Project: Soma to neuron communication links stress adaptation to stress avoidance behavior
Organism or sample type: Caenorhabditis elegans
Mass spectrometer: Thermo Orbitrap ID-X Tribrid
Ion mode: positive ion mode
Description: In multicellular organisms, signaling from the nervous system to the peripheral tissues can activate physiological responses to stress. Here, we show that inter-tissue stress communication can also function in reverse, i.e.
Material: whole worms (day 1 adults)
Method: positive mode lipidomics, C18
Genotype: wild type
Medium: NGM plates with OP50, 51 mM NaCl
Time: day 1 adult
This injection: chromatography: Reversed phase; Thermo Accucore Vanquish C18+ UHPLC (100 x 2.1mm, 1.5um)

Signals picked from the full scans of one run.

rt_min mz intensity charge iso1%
12.21 402.2486 2.0e5 - -
12.21 352.2330 1.9e5 - -
12.21 388.2694 1.7e5 - -
12.21 596.5401 1.6e5 - -
12.21 290.1962 1.5e5 - -
12.21 726.5049 1.5e5 1 48
12.24 768.5516 6.4e5 1 48
12.24 806.5685 4.5e5 1 50
12.24 406.2435 4.0e5 1 18
12.24 390.2486 3.3e5 1 19
12.24 404.2643 2.9e5 - -
12.24 432.2956 2.0e5 1 30
12.24 374.2536 1.7e5 - -
12.26 804.6228 4.4e5 1 44
12.26 466.4617 2.5e5 - -
12.26 750.5437 1.5e5 1 46
12.29 834.6006 1.7e6 1 51
12.29 780.5542 2.3e5 1 67
12.29 738.5038 1.6e5 1 48
12.31 1476.1006 4.9e5 1 98
12.34 1488.0999 1.6e6 1 101
12.34 859.6889 3.6e5 1 56
12.36 773.5412 6.0e5 1 15
12.36 783.5758 5.9e5 2 103
12.36 773.6249 5.3e5 - -
12.39 730.5379 5.9e5 1 45
12.39 772.6444 4.7e5 1 34
12.39 772.6576 2.6e5 - -
12.39 1169.3648 2.4e5 2 168
12.39 873.7068 2.1e5 1 80
12.39 772.4979 2.0e5 1 47
12.39 889.6999 1.9e5 1 56
12.41 668.6183 3.5e5 1 53
12.41 656.5828 3.3e5 1 46
12.41 1407.0998 3.1e5 1 67
12.41 613.5400 2.9e5 1 47
12.41 405.4454 2.6e5 - -
12.41 810.5427 2.4e5 1 55
12.41 465.4665 2.0e5 - -
12.41 795.0664 1.5e5 - -
12.44 658.5984 8.1e5 1 45
12.44 635.5220 4.9e5 1 38
12.46 736.5279 1.5e6 1 50
12.46 678.5075 2.3e5 1 34
12.46 671.5932 2.0e5 - -
12.49 656.5250 1.5e6 1 46
12.49 808.5848 7.6e5 1 52
12.49 762.5424 2.6e5 1 50
12.49 768.5894 2.4e5 1 37
12.49 854.6403 1.6e5 1 54
12.51 792.5535 1.3e6 1 58
12.51 644.5461 3.6e5 1 39
12.51 396.4201 3.0e5 - -
12.51 682.5400 2.6e5 1 55
12.56 785.5881 1.8e6 1 24
12.56 1000.5636 2.7e5 1 80
12.56 842.6371 1.7e5 1 48
12.59 734.5695 1.7e6 1 47
12.59 788.5198 6.5e5 1 55
12.59 853.6430 1.7e5 - -
12.62 759.6345 6.1e5 1 49
12.62 711.5666 5.1e5 1 38
12.62 731.6062 4.6e5 1 45
12.62 497.5293 4.4e5 1 35
12.62 461.5082 3.3e5 1 34
12.62 776.6606 2.2e5 1 52
12.62 1041.5902 1.6e5 1 92
12.64 618.5093 8.9e5 1 46
12.64 781.6162 2.7e5 1 43
12.64 629.5714 2.3e5 - -
12.64 804.6920 2.2e5 1 51
12.64 1028.5946 1.5e5 1 100
12.67 460.3633 1.6e5 - -
12.69 844.5823 1.3e6 1 52
12.69 880.6535 1.3e6 1 55
12.69 782.5659 3.9e5 - -
12.72 822.6516 1.8e5 1 44
12.74 704.5226 1.7e6 1 40
12.77 763.6324 3.0e5 1 56
12.77 388.2695 2.2e5 1 20
12.77 790.5357 2.1e5 1 54
12.77 432.2956 1.9e5 - -
12.79 858.5982 2.4e5 1 47
12.82 848.6159 4.4e5 1 58
12.82 894.6687 1.7e5 1 66
12.84 816.6223 5.7e5 1 54
12.84 724.5275 2.8e5 1 46
12.84 833.6021 2.1e5 - -
12.84 803.6273 2.0e5 1 49
12.84 476.2853 1.8e5 - -
12.84 358.2225 1.5e5 - -
12.87 1460.0692 4.9e5 1 101
12.87 832.5824 4.7e5 1 28
12.87 752.5200 4.5e5 1 50
12.87 868.6536 3.6e5 1 62
12.87 432.2592 1.8e5 - -
12.89 461.5081 5.6e5 1 38
12.89 1422.0534 2.5e5 1 83
12.89 388.2331 1.8e5 - -
12.89 434.2385 1.7e5 - -
12.89 1360.1062 1.6e5 - -
12.92 646.5981 1.5e6 1 41
12.92 497.5292 1.5e6 1 36
12.92 651.5535 9.2e5 1 41
12.92 436.3422 8.3e5 1 25
12.92 674.6294 7.1e5 1 45
12.92 629.5715 7.1e5 1 40
12.92 318.1911 6.3e5 1 20
12.92 770.6055 4.8e5 1 53
12.92 346.2224 4.4e5 1 21
12.92 390.2487 3.9e5 1 20
12.92 376.2330 3.7e5 - -
12.92 334.2225 3.6e5 - -
12.92 420.2592 3.6e5 1 22
12.92 408.2592 3.6e5 - -
12.92 350.2174 3.5e5 - -
12.92 332.2068 2.7e5 - -
12.92 392.2644 2.6e5 - -
12.92 464.2854 2.5e5 - -
12.92 352.2331 2.4e5 - -
12.92 320.2068 2.3e5 - -
12.92 434.2749 2.1e5 - -
12.92 1034.7974 2.1e5 1 77
12.92 402.2487 2.0e5 - -
12.92 446.2748 2.0e5 - -
12.92 290.1963 1.9e5 - -
12.92 672.6140 1.8e5 - -
12.92 462.3061 1.8e5 - -
12.92 418.2800 1.8e5 - -
12.92 404.2280 1.7e5 - -
12.92 446.3112 1.6e5 - -
12.92 450.2698 1.5e5 - -
12.92 330.2276 1.5e5 - -
12.95 754.5382 1.3e6 1 45
12.95 406.2436 4.5e5 1 21
12.95 364.2331 4.1e5 1 22
12.95 782.6050 3.8e5 1 49
12.95 404.2643 3.5e5 1 21
12.95 448.2905 3.2e5 1 25
12.95 413.2662 2.9e5 - -
12.95 306.1912 2.5e5 - -
12.95 348.2381 2.2e5 - -
12.95 374.2537 2.2e5 - -
12.95 478.3010 1.9e5 - -
12.95 344.2068 1.9e5 - -
12.95 406.2799 1.8e5 - -
12.95 460.2905 1.8e5 - -
12.95 814.5720 1.7e5 - -
12.95 422.2749 1.7e5 - -
12.95 632.5249 1.6e5 - -
12.95 450.3061 1.5e5 - -
12.97 738.5433 5.6e5 1 45
12.97 762.5438 3.4e5 1 64
12.97 774.6819 2.1e5 - -
13.00 761.6162 1.8e6 1 46
13.00 803.5916 2.7e5 1 53
13.02 734.5693 1.5e6 1 45
13.02 798.6386 4.7e5 - -
13.02 798.6491 4.0e5 - -
13.02 726.5050 2.6e5 - -
13.05 818.6378 7.9e5 1 42
13.05 538.5195 2.1e5 - -
13.05 1408.0371 1.8e5 1 73
13.05 760.6218 1.6e5 - -
13.05 810.0910 1.6e5 - -
13.07 782.5667 1.0e6 1 44
13.07 1464.0996 3.3e5 1 105
13.07 798.5614 3.2e5 - -
13.07 1434.0534 2.1e5 1 108
13.10 1490.1155 1.1e6 1 94
13.10 682.5404 5.9e5 1 49
13.12 786.6383 5.6e5 - -
13.12 1460.0682 3.9e5 1 85
13.15 786.5379 3.0e5 1 64
13.15 777.5649 2.8e5 1 51
13.15 887.7195 2.2e5 1 55
13.17 794.5900 1.9e6 1 46
13.17 787.6417 4.5e5 - -
13.17 797.5903 3.8e5 2 91
13.17 605.5501 3.4e5 1 53
13.17 903.7145 1.9e5 1 72
13.20 786.6615 5.0e5 - -
13.20 873.7058 3.9e5 1 44
13.20 1190.3883 2.0e5 2 149
13.20 786.6888 1.9e5 2 69
13.20 449.4716 1.5e5 - -
13.20 809.0832 1.5e5 - -
13.25 768.5530 2.8e5 - -
13.25 824.5589 2.0e5 1 47
13.27 644.5247 1.5e5 1 55
13.33 752.5202 3.4e5 1 46
13.33 1472.0690 2.5e5 1 77
13.33 1478.1155 1.5e5 1 86
13.35 692.5224 1.2e6 1 35
13.35 820.6214 1.7e5 - -
13.35 782.6041 1.7e5 - -
13.38 726.5431 8.8e5 1 50
13.40 793.6425 1.3e6 1 49
13.43 413.2661 5.1e5 1 22
13.43 688.5270 1.8e5 - -
